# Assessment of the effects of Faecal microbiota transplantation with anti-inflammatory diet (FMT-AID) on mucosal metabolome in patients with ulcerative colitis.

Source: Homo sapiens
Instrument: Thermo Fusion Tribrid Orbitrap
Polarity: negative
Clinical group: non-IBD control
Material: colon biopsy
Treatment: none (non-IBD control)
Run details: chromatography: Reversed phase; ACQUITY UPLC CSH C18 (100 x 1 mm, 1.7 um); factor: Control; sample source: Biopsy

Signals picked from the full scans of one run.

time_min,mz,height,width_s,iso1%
4.63,437.584,7.5e4,7,27
4.63,418.015,7.4e4,7,-
4.63,422.027,6.8e4,7,-
4.63,470.227,3.8e4,7,-
4.63,410.158,3.7e4,9,-
4.63,301.152,3.4e4,10,-
4.63,402.200,2.2e4,9,-
4.63,302.119,1.7e4,7,-
4.66,366.131,1.5e5,5,-
4.66,294.085,4.1e4,7,-
4.66,120.067,2.9e4,466,-
4.66,626.244,2.9e4,7,-
4.66,278.115,1.9e4,7,-
4.66,258.146,1.8e4,17,-
4.68,287.089,1.3e5,5,-
4.68,201.125,6.2e4,16,-
4.68,241.083,4.6e4,7,-
4.68,414.273,2.1e4,9,-
4.71,192.034,5.1e4,21,-
4.71,293.115,3.9e4,9,-
4.71,670.318,2.6e4,7,-
4.71,440.289,2.2e4,9,-
4.71,326.125,1.3e4,28,-
4.74,187.109,2.9e5,14,8
4.74,219.088,7.0e4,7,-
4.74,246.099,4.0e4,9,-
4.74,242.104,4.0e4,10,-
4.74,255.097,3.7e4,14,-
4.74,447.193,2.9e4,7,-
4.74,369.131,2.9e4,7,-
4.74,447.211,2.3e4,23,-
4.74,385.018,1.9e4,50,-
4.74,445.581,1.7e4,17,-
4.74,290.854,1.5e4,82,-
4.74,112.040,1.5e4,80,-
4.74,210.867,1.3e4,24,-
4.77,262.039,5.5e4,10,-
4.77,244.029,3.3e4,12,-
4.77,185.846,3.3e4,31,-
4.77,328.046,3.2e4,36,-
4.77,190.018,3.2e4,68,-
4.77,497.103,2.4e4,33,-
4.77,489.232,2.1e4,7,-
4.80,231.135,5.2e4,14,-
4.80,278.829,3.5e4,35,-
4.80,178.881,3.3e4,31,-
4.80,280.826,2.4e4,30,-
4.80,448.185,2.3e4,7,-
4.80,242.852,1.5e4,30,-
4.80,193.877,1.5e4,35,-
4.80,180.879,1.5e4,31,-
4.80,220.814,1.4e4,21,-
4.83,186.904,7.9e4,35,-
4.83,142.914,6.0e4,35,-
4.83,183.848,5.2e4,33,-
4.83,157.872,3.1e4,42,-
4.83,279.135,3.0e4,10,-
4.83,142.953,1.7e4,35,-
4.83,233.947,1.7e4,167,-
4.83,228.846,1.6e4,29,-
4.83,159.869,1.4e4,31,-
4.86,225.088,1.3e5,7,-
4.86,176.875,2.9e4,35,-
4.86,163.941,2.4e4,142,-
4.86,378.135,1.9e4,9,-
4.86,289.081,1.6e4,7,-
4.89,221.093,1.2e5,10,12
4.89,531.316,2.5e4,7,-
4.89,187.061,2.2e4,14,-
4.89,198.936,2.0e4,141,-
4.89,339.120,1.7e4,12,-
4.89,247.113,1.7e4,7,-
4.92,309.110,1.6e5,7,-
4.92,267.074,1.2e5,9,-
4.92,595.144,1.2e5,12,20
4.92,403.145,1.1e5,10,20
4.92,259.130,9.6e4,12,-
4.92,194.067,4.2e4,427,-
4.92,334.142,3.7e4,9,-
4.92,321.050,3.4e4,56,-
4.92,185.043,2.3e4,7,-
4.94,236.079,6.4e4,5,-
4.94,300.182,5.4e4,9,-
4.94,245.115,5.3e4,9,-
4.94,481.108,3.6e4,7,-
4.94,354.154,3.5e4,10,-
4.94,227.104,2.7e4,7,-
4.94,344.072,2.7e4,7,-
4.94,429.111,2.5e4,7,-
4.94,368.170,2.5e4,7,-
4.94,471.133,2.0e4,7,-
4.97,345.179,9.4e4,10,19
4.97,513.342,3.2e4,9,-
4.97,454.232,2.4e4,9,-
5.00,318.110,3.8e4,9,-
5.00,241.892,2.9e4,158,-
5.00,449.098,1.9e4,54,-
5.00,314.136,1.6e4,17,-
5.03,221.103,8.5e4,7,-
5.03,197.808,8.4e4,7,-
5.03,473.238,6.5e4,9,-
5.03,277.120,4.4e4,10,-
5.03,352.065,3.1e4,7,-
5.03,153.019,2.9e4,12,-
5.03,244.131,2.0e4,12,-
5.03,449.180,2.0e4,7,-
5.03,481.241,1.7e4,7,-
5.06,281.100,2.0e5,7,-
5.06,318.029,1.4e5,7,-
5.06,88.040,3.7e4,9,-
5.06,440.264,1.5e4,7,-
5.09,227.140,1.8e5,14,11
5.09,417.125,7.6e4,10,-
5.09,385.174,3.4e4,7,-
5.09,207.088,3.2e4,7,-
5.09,295.128,2.4e4,12,-
5.09,372.143,1.6e4,9,-
5.12,306.102,5.1e4,14,-
5.12,234.064,4.9e4,9,-
5.12,187.861,2.7e4,85,-
5.12,387.226,2.3e4,9,-
5.12,278.067,1.7e4,7,-
5.12,229.156,1.3e4,7,-
5.15,255.822,8.1e4,50,-
5.15,257.820,8.0e4,52,-
5.15,302.125,7.2e4,7,-
5.15,265.851,5.0e4,142,-
5.15,611.137,4.8e4,24,-
5.15,206.046,3.9e4,9,-
5.15,267.848,3.3e4,76,-
5.15,205.840,3.1e4,69,-
5.15,259.817,3.0e4,59,-
5.15,179.936,2.3e4,154,-
5.15,352.104,2.0e4,17,-
5.15,189.858,1.9e4,83,-
5.15,366.023,1.4e4,62,-
5.15,365.146,1.3e4,12,-
5.18,344.041,1.8e5,57,9
5.18,295.076,1.2e5,5,-
5.18,170.871,2.6e4,149,-
5.18,371.194,1.7e4,7,-
5.18,222.950,1.6e4,52,-
5.18,608.080,1.4e4,181,-
5.21,307.856,3.5e4,158,-
5.21,352.854,3.0e4,142,-
5.21,727.402,2.7e4,7,-
5.21,136.863,2.4e4,42,-
5.21,175.061,1.3e4,10,-
5.23,426.023,6.3e4,163,-
5.23,251.104,5.8e4,12,-
5.23,483.220,4.0e4,9,-
5.23,215.093,2.3e4,23,-
5.23,288.157,1.7e4,17,-
5.23,392.158,1.6e4,10,-
5.23,199.900,1.4e4,146,-
5.23,218.983,1.3e4,61,-
5.26,189.077,1.9e5,9,-
5.26,332.126,4.7e4,9,-
5.26,628.057,3.4e4,167,-
5.26,257.065,3.0e4,10,-
5.26,278.115,2.1e4,9,-
5.26,322.141,1.5e4,14,-
5.26,208.935,1.3e4,38,-
5.29,197.902,5.1e4,141,-
5.29,221.843,3.7e4,80,-
5.29,261.851,3.4e4,184,-
5.29,449.589,3.4e4,23,-
5.29,583.275,3.2e4,10,-
5.29,241.883,3.1e4,146,-
5.29,640.104,2.3e4,28,-
5.32,162.839,7.1e4,83,-
5.32,197.059,2.8e4,71,-
5.32,207.837,2.8e4,66,-
5.32,136.863,2.7e4,19,-
5.32,231.871,2.5e4,174,-
5.32,257.914,2.5e4,177,-
5.32,373.174,2.5e4,10,-
5.32,558.066,1.9e4,127,-
5.32,318.113,1.9e4,9,-
5.32,335.137,1.8e4,26,-
5.32,154.051,1.6e4,260,-
5.32,633.089,1.6e4,83,-
5.32,315.168,1.4e4,17,-
5.32,276.092,1.3e4,30,-
5.35,221.093,1.9e5,12,11
5.35,229.874,8.2e4,179,-
5.35,160.842,7.8e4,83,-
5.35,215.869,5.6e4,92,-
5.35,337.045,4.1e4,62,-
5.35,346.163,3.8e4,10,-
5.35,315.834,2.7e4,61,-
5.35,164.836,2.3e4,87,-
5.35,476.094,1.8e4,54,-
5.35,420.842,1.4e4,92,-
5.38,364.154,1.1e5,5,-
5.38,225.897,1.1e5,172,-
5.38,219.846,5.7e4,80,-
5.38,217.866,3.4e4,83,-
5.38,289.081,2.5e4,10,-
5.38,125.873,1.5e4,68,-
5.38,191.932,1.4e4,52,-
5.41,185.043,9.2e4,7,-
5.41,195.811,5.1e4,23,-
5.41,135.902,3.3e4,189,-
5.41,199.805,2.8e4,24,-
5.41,277.877,2.0e4,146,-
5.41,294.110,2.0e4,10,-
5.41,261.979,1.9e4,7,-
5.44,176.039,1.2e5,12,-
5.44,316.152,7.9e4,9,-
5.44,199.978,7.8e4,7,-
5.44,229.156,4.5e4,12,-
5.44,235.109,3.9e4,10,-
5.44,142.996,1.8e4,170,-
5.47,339.058,1.1e5,9,15
5.47,350.162,7.3e4,7,-
5.47,349.014,6.8e4,9,-
5.47,348.006,5.0e4,7,-
5.47,612.349,3.5e4,7,-
5.47,261.042,3.4e4,9,-
5.47,329.029,2.6e4,7,-
5.47,351.014,2.3e4,7,-
5.47,461.999,2.1e4,7,-
5.47,407.046,1.9e4,7,-
5.49,167.033,1.1e5,7,-
5.49,394.011,4.5e4,7,-
5.49,333.041,4.2e4,7,-
5.49,450.089,3.7e4,19,-
5.49,393.179,1.9e4,9,-
5.49,175.098,1.6e4,10,-
5.49,89.026,1.4e4,28,-
5.52,583.362,5.2e4,7,-
5.52,219.088,5.0e4,7,-
5.52,298.141,4.6e4,9,-
5.52,265.120,4.0e4,10,-
5.52,299.054,1.5e4,68,-
5.55,547.317,3.1e4,7,-
5.55,489.572,2.1e4,158,-
5.55,464.216,1.8e4,7,-
5.55,272.162,1.6e4,9,-
5.55,423.003,1.3e4,49,-
5.58,652.102,6.1e4,82,-
5.58,326.048,4.4e4,7,-
5.58,189.077,3.5e4,7,-
5.58,468.320,2.5e4,7,-
5.58,295.128,2.4e4,17,-
5.58,328.189,2.0e4,9,-
5.58,126.881,1.8e4,160,-
5.61,400.199,9.8e4,9,-
5.61,345.053,6.1e4,12,-
5.61,281.107,5.7e4,7,-
5.61,143.933,3.8e4,101,-
5.61,153.868,3.7e4,137,-
5.61,136.863,2.9e4,9,-
5.61,513.342,2.6e4,9,-
5.61,416.216,2.5e4,10,-
5.61,293.061,2.1e4,10,-
5.61,313.043,1.8e4,10,-
5.61,393.143,1.7e4,7,-
5.61,248.068,1.4e4,23,-
5.64,227.140,1.7e5,17,9
5.64,199.088,5.2e4,12,-
5.64,732.290,4.9e4,7,-
5.64,197.036,3.9e4,52,-
5.64,306.077,3.9e4,14,-
5.64,262.084,3.8e4,24,-
5.64,481.141,3.4e4,7,-
5.64,227.894,3.4e4,179,-
5.64,307.076,3.0e4,10,-
5.64,293.115,2.8e4,9,-
5.64,572.270,1.9e4,7,-
5.64,511.152,1.4e4,7,-
5.67,257.985,1.1e5,7,-
5.67,291.045,9.6e4,16,-
5.67,230.966,9.3e4,7,-
5.67,497.190,8.6e4,9,27
5.67,330.168,2.9e4,12,-
5.67,653.104,1.8e4,87,-
5.67,366.132,1.7e4,7,-
5.67,206.968,1.3e4,182,-
5.70,192.067,1.0e5,5,-
5.70,302.136,5.7e4,9,-
5.70,342.089,5.6e4,7,-
5.70,236.093,5.0e4,7,-
5.70,227.104,4.6e4,16,-
5.70,259.076,3.7e4,12,-
5.70,127.040,3.2e4,10,-
5.70,279.099,2.6e4,7,-
5.70,102.933,1.4e4,21,-
5.73,176.035,2.0e5,10,8
5.73,325.974,5.6e4,7,-
5.73,239.031,2.5e4,9,-
5.73,190.045,1.9e4,17,-
5.76,320.151,1.2e5,12,17
5.76,229.156,6.7e4,12,-
5.76,163.040,6.7e4,7,-
5.76,266.029,6.0e4,7,-
5.76,239.010,5.6e4,7,-
5.76,263.974,5.4e4,7,-
5.76,317.026,4.7e4,7,-
5.76,673.081,4.6e4,80,-
5.76,135.045,4.5e4,7,-
5.76,157.051,4.4e4,9,-
5.76,251.114,3.2e4,7,-
5.76,261.125,3.1e4,10,-
5.76,280.976,3.0e4,7,-
5.76,232.945,1.8e4,200,-
5.76,143.035,1.8e4,362,-
5.76,428.289,1.5e4,7,-
5.76,161.082,1.5e4,7,-
5.78,219.051,7.7e4,23,-
5.78,208.062,3.2e4,26,-
5.78,99.045,2.0e4,10,-
5.78,189.039,1.5e4,23,-
5.78,360.179,1.4e4,16,-
5.78,149.065,1.3e4,118,-
5.81,319.098,1.8e4,12,-
5.84,191.057,2.3e5,9,-
5.84,192.030,1.8e5,10,-
5.84,174.020,1.6e5,9,-
5.84,192.050,1.2e5,10,-
5.84,275.033,9.3e4,9,-
5.84,195.811,7.0e4,7,-
5.84,289.980,6.3e4,9,-
5.84,248.014,4.5e4,10,-
5.84,284.162,3.3e4,14,-
5.84,136.863,3.0e4,17,-
5.84,318.983,3.0e4,9,-
5.84,255.026,3.0e4,9,-
5.84,175.028,2.5e4,9,-
5.84,308.954,2.4e4,9,-
5.84,716.296,2.3e4,7,-
5.84,457.587,2.1e4,47,-
5.84,162.020,1.3e4,31,-
5.84,190.061,1.3e4,10,-
5.87,258.042,2.9e5,10,8
5.87,142.051,6.7e4,16,-
5.87,283.058,6.3e4,26,-
5.87,549.089,6.1e4,66,-
5.87,190.047,4.4e4,19,-
5.87,272.978,3.7e4,9,-
5.87,148.044,3.7e4,10,-
5.87,334.978,2.7e4,9,-
5.87,251.032,1.8e4,23,-
5.90,220.062,2.3e5,24,10
5.90,247.045,2.1e5,5,-
5.90,259.131,2.0e5,7,-
5.90,188.036,1.8e5,24,-
5.90,381.114,4.1e4,10,-
5.90,222.078,1.3e4,10,-
5.93,147.033,6.3e4,10,-
5.93,146.025,4.9e4,17,-
5.93,304.045,4.2e4,12,-
5.93,75.009,3.5e4,95,-
5.93,322.003,3.3e4,12,-
5.93,228.025,2.8e4,7,-
5.93,291.099,2.0e4,10,-
5.93,234.058,1.7e4,9,-
5.96,158.082,1.6e5,12,-
5.96,226.028,8.3e4,9,-
5.96,190.057,5.6e4,12,-
5.96,250.010,3.0e4,9,-
5.96,224.057,1.8e4,21,-
5.96,116.072,1.6e4,256,-
5.96,394.016,1.6e4,12,-
5.96,173.468,1.5e4,50,-
5.99,206.046,2.7e5,9,-
5.99,258.039,2.4e5,7,-
5.99,326.027,8.8e4,7,-
5.99,267.027,8.7e4,9,-
5.99,159.033,8.3e4,7,-
5.99,228.028,8.1e4,7,-
5.99,234.041,7.4e4,7,-
5.99,684.306,5.4e4,9,-
5.99,174.056,4.6e4,21,-
5.99,335.982,4.3e4,7,-
5.99,236.057,2.9e4,19,-
5.99,220.026,2.2e4,9,-
5.99,222.041,1.3e4,14,-
6.02,438.076,7.4e4,59,34
6.02,342.168,3.3e4,12,-
6.02,656.365,2.7e4,10,-
6.02,260.105,1.4e4,9,-
6.02,515.285,1.4e4,7,-
6.04,298.070,2.8e5,106,10
6.04,350.137,7.9e4,9,-
6.04,279.099,3.5e4,7,-
6.04,136.910,3.0e4,194,-
6.04,283.903,2.9e4,170,-
6.04,177.903,2.6e4,82,-
6.04,426.562,1.6e4,33,-
6.07,146.938,2.2e5,201,-
6.07,190.054,1.1e5,10,-
6.07,197.808,6.2e4,9,-
6.07,275.880,5.6e4,175,-
6.07,588.111,5.5e4,61,-
6.07,195.811,5.1e4,9,-
6.07,136.863,3.7e4,19,-
6.07,261.089,2.0e4,7,-
6.07,289.936,1.7e4,87,-
